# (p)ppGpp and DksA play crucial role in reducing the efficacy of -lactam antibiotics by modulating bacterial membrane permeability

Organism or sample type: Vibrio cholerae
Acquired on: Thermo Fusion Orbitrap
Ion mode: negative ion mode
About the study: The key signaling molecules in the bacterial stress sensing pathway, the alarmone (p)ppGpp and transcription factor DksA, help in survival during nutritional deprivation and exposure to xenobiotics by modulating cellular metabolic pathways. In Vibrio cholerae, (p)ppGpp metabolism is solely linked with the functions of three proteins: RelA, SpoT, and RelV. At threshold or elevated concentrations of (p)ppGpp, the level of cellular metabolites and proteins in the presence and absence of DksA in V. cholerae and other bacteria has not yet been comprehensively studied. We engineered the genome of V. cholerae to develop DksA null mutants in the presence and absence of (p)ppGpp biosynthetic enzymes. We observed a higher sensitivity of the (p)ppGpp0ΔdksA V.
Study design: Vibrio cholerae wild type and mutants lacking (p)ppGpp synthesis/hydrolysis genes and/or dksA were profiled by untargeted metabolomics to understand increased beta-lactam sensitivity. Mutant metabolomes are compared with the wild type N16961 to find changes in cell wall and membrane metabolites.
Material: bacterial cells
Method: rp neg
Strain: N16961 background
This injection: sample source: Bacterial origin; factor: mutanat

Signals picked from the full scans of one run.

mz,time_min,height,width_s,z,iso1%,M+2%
271.1665,5.54,1.2e4,5,-,-,-
197.8522,5.54,7.7e3,108,-,-,-
162.9398,5.54,5.3e3,191,-,-,-
243.9471,5.54,3.3e3,23,-,-,-
136.8629,5.57,7.3e3,57,-,-,-
91.2346,5.57,5.3e3,78,-,-,-
267.0099,5.57,4.2e3,62,-,-,-
468.8967,5.57,3.7e3,16,-,-,-
415.5350,5.57,3.4e3,14,-,-,-
270.9710,5.57,3.4e3,11,-,-,-
139.0399,5.57,3.0e3,27,-,-,-
518.5533,5.60,9.6e3,7,-,-,-
101.9336,5.60,6.1e3,131,-,-,-
184.9503,5.60,4.0e3,43,-,-,-
433.8368,5.60,3.9e3,36,-,-,-
74.0245,5.60,3.7e3,20,-,-,-
127.0013,5.60,3.2e3,20,-,-,-
546.0758,5.60,3.2e3,11,-,-,-
324.9429,5.60,3.2e3,16,-,-,-
332.0591,5.63,3.3e4,5,-,-,-
128.0174,5.63,1.5e4,14,-,-,-
528.8435,5.63,4.3e3,46,-,-,-
315.8778,5.63,3.8e3,18,-,-,-
196.9440,5.63,3.4e3,12,-,-,-
242.8876,5.63,3.4e3,27,-,-,-
163.8468,5.63,3.1e3,13,-,-,-
576.8638,5.63,2.8e3,30,-,-,-
359.0782,5.66,2.9e4,7,-,-,-
229.0290,5.66,1.0e4,9,-,-,-
302.9912,5.66,4.5e3,23,-,-,-
110.9756,5.66,3.9e3,11,-,-,-
438.8739,5.66,3.2e3,29,-,-,-
191.0137,5.66,3.2e3,20,-,-,-
420.8414,5.66,3.1e3,13,-,-,-
91.0544,5.66,3.0e3,9,-,-,-
142.9924,5.66,3.0e3,28,-,-,-
199.8491,5.66,2.7e3,23,-,-,-
146.9829,5.69,4.1e3,13,-,-,-
617.2249,5.69,3.8e3,165,-,-,-
90.9953,5.72,1.1e4,25,-,-,-
114.9896,5.72,7.5e3,41,-,-,-
113.0606,5.72,6.5e3,234,-,-,-
151.0399,5.72,4.4e3,11,-,-,-
143.1076,5.72,4.0e3,21,-,-,-
234.9119,5.72,2.6e3,13,-,-,-
177.9569,5.75,1.5e4,222,-,-,-
158.0822,5.75,1.5e4,179,-,-,-
238.9371,5.75,6.3e3,229,-,-,-
316.8747,5.75,5.0e3,18,-,-,-
307.8960,5.75,4.8e3,90,-,-,-
125.0242,5.75,3.2e3,55,-,-,-
245.8951,5.78,5.2e3,25,-,-,-
409.5078,5.78,5.0e3,18,-,-,-
361.8724,5.78,4.3e3,30,-,-,-
107.9936,5.78,4.0e3,30,-,-,-
154.9327,5.78,3.4e3,20,-,-,-
349.9123,5.78,3.4e3,18,-,-,-
197.0431,5.81,1.5e4,7,-,-,-
442.5235,5.81,6.1e3,7,-,-,-
199.0613,5.81,3.6e3,28,-,-,-
215.1290,5.81,2.7e3,20,-,-,-
229.1559,5.84,2.7e4,5,-,-,-
157.0505,5.84,1.1e4,459,-,-,-
101.9408,5.84,4.4e3,25,-,-,-
117.0192,5.87,3.1e4,60,-,-,-
118.9924,5.87,4.6e3,27,-,-,-
306.9244,5.87,4.0e3,82,-,-,-
479.8692,5.87,3.8e3,76,-,-,-
524.8492,5.87,3.4e3,14,-,-,-
413.8814,5.87,3.4e3,32,-,-,-
164.0352,5.87,3.3e3,11,-,-,-
398.8867,5.87,3.2e3,7,-,-,-
456.8789,5.90,5.5e3,220,-,-,-
547.8570,5.90,4.0e3,43,-,-,-
480.8866,5.90,3.8e3,25,-,-,-
269.2125,5.90,3.2e3,32,-,-,-
273.0342,5.93,6.2e3,9,-,-,-
275.9188,5.93,3.8e3,9,-,-,-
357.8730,5.93,3.4e3,20,-,-,-
598.8542,5.93,3.4e3,34,-,-,-
292.9090,5.93,3.3e3,28,-,-,-
289.9344,5.93,2.6e3,27,-,-,-
476.8746,5.93,2.3e3,12,-,-,-
91.2350,5.96,6.8e3,14,-,-,-
181.9765,5.96,4.5e3,55,-,-,-
140.0352,5.96,3.4e3,25,-,-,-
222.9836,5.96,3.1e3,16,-,-,-
425.5690,5.96,2.7e3,9,-,-,-
90.7729,5.98,6.1e3,23,-,-,-
511.8530,5.98,5.6e3,117,-,-,-
126.8808,5.98,4.8e3,30,-,-,-
206.9216,5.98,3.4e3,23,-,-,-
198.9226,5.98,2.6e3,23,-,-,-
240.9029,5.98,2.4e3,16,-,-,-
232.1191,6.01,5.6e3,7,-,-,-
420.8412,6.01,4.8e3,28,-,-,-
90.7736,6.01,4.7e3,18,-,-,-
453.8677,6.01,4.2e3,30,-,-,-
191.0197,6.01,3.2e3,25,-,-,-
595.8593,6.04,4.3e3,21,-,-,-
578.8695,6.04,3.3e3,12,-,-,-
268.0441,6.04,3.2e3,9,-,-,-
91.0545,6.04,2.8e3,14,-,-,-
139.0763,6.07,2.5e4,19,-,-,-
259.1301,6.07,2.3e4,9,-,-,-
806.1324,6.07,2.0e4,7,-,-,-
90.9923,6.07,1.2e4,16,-,-,-
365.8887,6.07,4.9e3,41,-,-,-
201.8892,6.07,4.7e3,46,-,-,-
224.9992,6.07,4.4e3,25,-,-,-
269.8380,6.07,4.0e3,53,-,-,-
263.9555,6.07,3.8e3,27,-,-,-
217.9525,6.07,3.8e3,46,-,-,-
216.8771,6.07,3.5e3,34,-,-,-
90.9524,6.07,3.3e3,21,-,-,-
159.8785,6.07,3.2e3,21,-,-,-
146.9828,6.07,3.1e3,12,-,-,-
284.9247,6.07,3.0e3,18,-,-,-
475.8374,6.10,5.5e3,25,-,-,-
456.8617,6.10,5.1e3,117,-,-,-
146.9876,6.10,4.9e3,60,-,-,-
196.9439,6.10,3.8e3,21,-,-,-
303.8963,6.10,3.7e3,23,-,-,-
206.9886,6.10,3.7e3,12,-,-,-
139.0399,6.13,3.9e3,18,-,-,-
222.9499,6.13,3.8e3,12,-,-,-
385.8738,6.13,3.7e3,37,-,-,-
234.9119,6.13,3.6e3,34,-,-,-
424.9116,6.13,3.4e3,18,-,-,-
141.0192,6.13,3.2e3,14,-,-,-
218.9634,6.13,3.0e3,37,-,-,-
576.8637,6.13,2.9e3,7,-,-,-
201.1132,6.13,2.7e3,27,-,-,-
118.9310,6.13,2.5e3,16,-,-,-
197.0431,6.16,2.9e4,7,-,-,-
214.0333,6.16,1.1e4,7,-,-,-
554.8907,6.16,4.5e3,39,-,-,-
272.9806,6.16,4.5e3,46,-,-,-
330.8993,6.16,4.4e3,50,-,-,-
213.9152,6.16,4.0e3,19,-,-,-
248.8872,6.16,3.9e3,18,-,-,-
203.8863,6.16,3.5e3,34,-,-,-
280.9385,6.19,6.4e3,186,-,-,-
572.8523,6.19,4.9e3,37,-,-,-
262.9119,6.19,4.6e3,71,-,-,-
172.9413,6.19,3.4e3,16,-,-,-
164.9474,6.19,3.3e3,27,-,-,-
91.0143,6.22,1.7e4,41,-,-,-
524.6268,6.22,4.7e3,23,-,-,-
151.0399,6.22,4.2e3,16,-,-,-
187.8735,6.22,3.8e3,12,-,-,-
403.8787,6.22,3.8e3,57,-,-,-
187.1340,6.22,3.2e3,16,-,-,-
115.0399,6.25,2.1e4,188,-,-,-
184.9159,6.25,5.2e3,80,-,-,-
433.8370,6.25,5.0e3,76,-,-,-
438.8740,6.25,4.8e3,39,-,-,-
417.8998,6.25,3.9e3,32,-,-,-
254.9897,6.25,3.3e3,14,-,-,-
241.8994,6.25,3.1e3,18,-,-,-
197.9632,6.28,2.5e4,122,-,-,-
90.9954,6.28,1.1e4,25,-,-,-
201.0769,6.28,7.1e3,28,-,-,-
222.9499,6.28,4.3e3,30,-,-,-
548.8736,6.28,3.7e3,43,-,-,-
270.9709,6.28,3.3e3,30,-,-,-
200.9980,6.28,3.0e3,18,-,-,-
160.8424,6.31,3.1e4,12,-,-,-
118.9923,6.31,4.3e3,16,-,-,-
367.0036,6.31,4.0e3,16,-,-,-
365.8886,6.31,3.9e3,11,-,-,-
126.9791,6.31,3.8e3,48,-,-,-
320.9039,6.31,3.8e3,80,-,-,-
91.0545,6.31,3.4e3,12,-,-,-
264.9346,6.34,7.4e3,185,-,-,-
172.0979,6.34,4.5e3,11,-,-,-
622.1202,6.34,4.2e3,23,-,-,-
447.9187,6.34,4.1e3,30,-,-,-
239.9875,6.34,2.8e3,21,-,-,-
230.9560,6.37,2.2e4,229,-,-,-
114.9896,6.37,7.4e3,9,-,-,-
90.7736,6.37,6.5e3,12,-,-,-
174.8282,6.37,4.8e3,43,-,-,-
131.9799,6.37,3.8e3,11,-,-,-
656.8856,6.37,3.1e3,21,-,-,-
121.9439,6.40,2.6e4,163,-,-,-
152.9784,6.40,1.9e4,199,-,-,-
464.8788,6.40,4.4e3,30,-,-,-
553.8747,6.40,4.0e3,11,-,-,-
135.0311,6.40,3.7e3,32,-,-,-
324.9427,6.40,3.5e3,14,-,-,-
426.0223,6.40,3.2e3,14,-,-,-
299.9311,6.40,3.2e3,25,-,-,-
134.0471,6.43,3.3e4,39,-,-,-
149.0242,6.43,4.9e3,239,-,-,-
511.7924,6.43,4.7e3,44,-,-,-
197.8080,6.43,3.7e3,11,-,-,-
498.9161,6.43,3.2e3,25,-,-,-
592.8368,6.43,2.9e3,14,-,-,-
245.8943,6.43,2.6e3,18,-,-,-
90.9928,6.46,1.8e4,14,-,-,-
172.8319,6.46,6.3e3,149,-,-,-
136.8629,6.46,6.0e3,11,-,-,-
88.9879,6.46,4.2e3,32,-,-,-
146.9438,6.46,4.0e3,73,-,-,-
475.8375,6.46,3.9e3,43,-,-,-
416.0365,6.49,1.3e4,9,-,-,-
174.8289,6.49,6.2e3,37,-,-,-
91.2348,6.49,5.7e3,28,-,-,-
90.7729,6.49,5.4e3,46,-,-,-
201.8893,6.49,4.6e3,64,-,-,-
184.9503,6.49,4.2e3,53,-,-,-
321.9044,6.49,2.9e3,23,-,-,-
524.8490,6.49,2.7e3,18,-,-,-
169.8336,6.52,4.0e3,14,-,-,-
213.0769,6.52,2.7e3,18,-,-,-
232.9446,6.52,2.5e3,9,-,-,-
666.8417,6.55,4.4e3,21,-,-,-
173.1182,6.55,4.2e3,55,-,-,-
163.9287,6.55,3.3e3,9,-,-,-
114.9897,6.58,8.3e3,21,-,-,-
136.8629,6.58,7.2e3,23,-,-,-
485.8874,6.58,5.7e3,39,-,-,-
507.8758,6.58,5.3e3,44,-,-,-
365.8850,6.58,5.1e3,9,-,-,-
275.9187,6.58,3.8e3,28,-,-,-
297.9007,6.58,3.0e3,25,-,-,-
163.0400,6.61,2.5e4,16,-,-,-
687.7246,6.61,9.8e3,5,-,-,-
479.8689,6.61,7.9e3,14,-,-,-
219.9516,6.61,6.5e3,119,-,-,-
115.0147,6.61,5.2e3,25,-,-,-
126.8808,6.61,5.0e3,23,-,-,-
302.9911,6.61,4.2e3,39,-,-,-
144.9432,6.61,3.9e3,25,-,-,-
435.9062,6.61,3.9e3,27,-,-,-
387.8767,6.61,3.6e3,11,-,-,-
402.8701,6.61,3.2e3,21,-,-,-
159.9863,6.63,3.7e3,21,-,-,-
270.9710,6.63,2.7e3,12,-,-,-
146.9232,6.66,1.5e4,28,-,-,-
737.0965,6.66,6.5e3,11,-,-,-
536.8847,6.66,5.1e3,21,-,-,-
91.0546,6.66,4.4e3,34,-,-,-
146.9828,6.66,4.3e3,18,-,-,-
272.9122,6.66,4.0e3,25,-,-,-
298.8876,6.66,4.0e3,11,-,-,-
393.8500,6.66,2.8e3,23,-,-,-
143.1076,6.69,3.2e3,28,-,-,-
236.9993,6.69,2.9e3,12,-,-,-
392.8685,6.72,6.5e3,53,-,-,-
91.2347,6.72,5.2e3,21,-,-,-
193.9520,6.72,5.1e3,114,-,-,-
289.9344,6.72,5.0e3,73,-,-,-
169.0505,6.72,3.9e3,27,-,-,-
159.0662,6.75,3.1e4,12,-,-,-
243.1715,6.75,2.3e4,7,-,-,-
141.0556,6.78,2.5e4,27,-,-,-
365.8884,6.78,5.3e3,16,-,-,-
424.9117,6.78,4.0e3,27,-,-,-
218.9634,6.78,4.0e3,12,-,-,-
224.9089,6.78,3.9e3,32,-,-,-
329.8492,6.78,3.7e3,9,-,-,-
128.9496,6.78,3.2e3,14,-,-,-
256.8934,6.81,5.3e3,27,-,-,-
269.8380,6.81,4.3e3,14,-,-,-
201.1132,6.81,4.1e3,23,-,-,-
606.6554,6.81,2.9e3,16,-,-,-
269.8452,6.81,2.8e3,12,-,-,-
91.0141,6.84,1.6e4,21,-,-,-
231.9436,6.84,1.5e4,209,-,-,-
343.8938,6.84,7.3e3,186,-,-,-
589.8426,6.84,4.1e3,37,-,-,-
182.8967,6.84,3.9e3,19,-,-,-
127.0763,6.84,2.6e3,16,-,-,-
225.9267,6.87,1.1e4,129,-,-,-
182.9000,6.87,3.9e3,14,-,-,-
307.8563,6.87,3.9e3,23,-,-,-
667.8588,6.87,3.7e3,43,-,-,-
248.8872,6.87,3.2e3,35,-,-,-
90.7736,6.90,5.5e3,21,-,-,-
91.2349,6.90,4.9e3,16,-,-,-
198.9364,6.90,3.8e3,23,-,-,-
151.0399,6.90,3.7e3,21,-,-,-
325.9014,6.90,3.2e3,25,-,-,-
88.0038,6.93,1.3e4,386,-,-,-
344.1830,6.93,8.5e3,12,-,-,-
461.8815,6.93,4.0e3,18,-,-,-
420.8415,6.93,3.3e3,19,-,-,-
646.8571,6.93,3.2e3,19,-,-,-
299.9241,6.93,3.1e3,11,-,-,-
73.0293,6.93,3.1e3,21,-,-,-
90.9527,6.96,4.4e3,21,-,-,-
413.8816,6.96,4.3e3,12,-,-,-
528.8432,6.96,3.8e3,34,-,-,-
159.9862,6.96,3.5e3,14,-,-,-
339.8834,6.96,2.9e3,9,-,-,-
306.9242,6.96,2.8e3,7,-,-,-
388.8740,6.99,4.3e3,16,-,-,-
107.9936,6.99,3.1e3,25,-,-,-
154.0144,7.02,1.3e4,35,-,-,-
179.0349,7.02,9.1e3,16,-,-,-
136.8630,7.02,5.9e3,50,-,-,-
200.9979,7.02,5.5e3,66,-,-,-
521.8547,7.02,5.1e3,58,-,-,-
150.9467,7.02,4.5e3,46,-,-,-
127.0011,7.02,3.3e3,16,-,-,-
205.9358,7.02,3.2e3,14,-,-,-
385.8738,7.02,3.1e3,19,-,-,-
354.9095,7.02,3.0e3,19,-,-,-
155.0712,7.05,6.9e3,35,-,-,-
324.8812,7.05,4.1e3,18,-,-,-
385.9390,7.05,3.2e3,19,-,-,-
247.8902,7.05,3.0e3,11,-,-,-
379.9222,7.05,2.4e3,25,-,-,-
165.0192,7.08,2.3e4,16,-,-,-
114.0194,7.08,4.8e3,50,-,-,-
126.9791,7.08,4.3e3,30,-,-,-
507.8759,7.08,3.9e3,19,-,-,-
357.8899,7.08,2.9e3,12,-,-,-
90.9928,7.11,1.6e4,23,-,-,-
330.2036,7.11,7.9e3,11,-,-,-
270.9711,7.11,4.2e3,18,-,-,-
135.0311,7.11,4.0e3,27,-,-,-
269.8452,7.11,3.8e3,23,-,-,-
515.9065,7.11,3.2e3,12,-,-,-
322.8930,7.11,3.1e3,18,-,-,-
128.9594,7.14,2.9e4,393,-,-,-
168.9893,7.14,2.5e4,94,-,-,-
401.2408,7.14,2.2e4,7,-,-,-
140.9860,7.14,1.7e4,282,-,-,-
269.2126,7.14,4.3e3,21,-,-,-
163.9287,7.14,3.9e3,34,-,-,-
178.9937,7.14,3.3e3,30,-,-,-
207.0122,7.17,2.4e4,9,-,-,-
174.8286,7.17,5.4e3,25,-,-,-
338.9889,7.17,5.1e3,51,-,-,-
124.0402,7.17,4.6e3,46,-,-,-
185.9112,7.17,4.5e3,14,-,-,-
438.8740,7.17,3.5e3,32,-,-,-
233.1548,7.20,1.2e4,330,-,-,-
492.8989,7.20,4.5e3,9,-,-,-
212.9792,7.23,1.1e4,113,-,-,-
91.2348,7.23,6.2e3,11,-,-,-
167.8366,7.23,4.4e3,11,-,-,-
191.8550,7.23,3.9e3,28,-,-,-
154.9924,7.23,3.8e3,32,-,-,-
170.8332,7.25,2.3e4,294,-,-,-
216.0490,7.25,4.3e3,7,-,-,-
500.8533,7.25,3.0e3,16,-,-,-
91.0115,7.28,1.1e4,16,-,-,-
199.0590,7.28,8.8e3,9,-,-,-
114.9897,7.28,7.7e3,14,-,-,-
229.9373,7.28,5.2e3,34,-,-,-
215.0926,7.28,5.2e3,23,-,-,-
90.7737,7.28,4.9e3,19,-,-,-
181.9765,7.28,4.7e3,28,-,-,-
197.0819,7.28,3.7e3,11,-,-,-
208.9366,7.31,1.7e4,213,-,-,-
90.9953,7.31,1.1e4,11,-,-,-
187.0612,7.31,6.1e3,12,-,-,-
364.8781,7.31,5.5e3,53,-,-,-
226.9092,7.31,4.7e3,57,-,-,-
673.8757,7.31,4.4e3,46,-,-,-
167.0349,7.34,1.1e4,11,-,-,-
381.8683,7.34,4.9e3,92,-,-,-
230.1036,7.34,4.5e3,9,-,-,-
528.8434,7.34,4.0e3,27,-,-,-
248.8873,7.34,3.8e3,27,-,-,-
239.9876,7.34,3.5e3,14,-,-,-
461.8819,7.34,3.2e3,18,-,-,-
435.9062,7.37,4.2e3,46,-,-,-
321.9045,7.37,4.1e3,19,-,-,-
182.8966,7.37,3.9e3,35,-,-,-
144.9432,7.37,3.6e3,18,-,-,-
154.9741,7.40,2.5e4,181,-,-,-
251.0596,7.40,4.9e3,9,-,-,-
91.0144,7.43,1.2e4,30,-,-,-
332.9221,7.43,7.0e3,106,-,-,-
156.9296,7.43,2.7e3,9,-,-,-
186.1136,7.46,3.2e4,7,-,-,-
204.9567,7.46,8.6e3,136,-,-,-
402.8702,7.46,4.3e3,18,-,-,-
387.8770,7.46,4.0e3,9,-,-,-
112.9990,7.49,1.3e4,89,-,-,-
230.9000,7.49,6.1e3,80,-,-,-
566.9037,7.49,5.7e3,16,-,-,-
589.8427,7.49,5.4e3,35,-,-,-
171.1026,7.49,4.9e3,37,-,-,-
320.8865,7.49,4.8e3,9,-,-,-
755.4246,7.49,4.3e3,7,-,-,-
592.8368,7.49,3.3e3,9,-,-,-
421.8837,7.52,4.6e3,23,-,-,-
417.8998,7.52,4.6e3,74,-,-,-
150.9986,7.55,6.3e3,27,-,-,-
457.8801,7.55,5.2e3,20,-,-,-
210.9497,7.55,3.5e3,7,-,-,-
169.0506,7.55,3.3e3,23,-,-,-
359.1251,7.58,2.4e4,5,-,-,-
188.9980,7.58,1.1e4,78,-,-,-
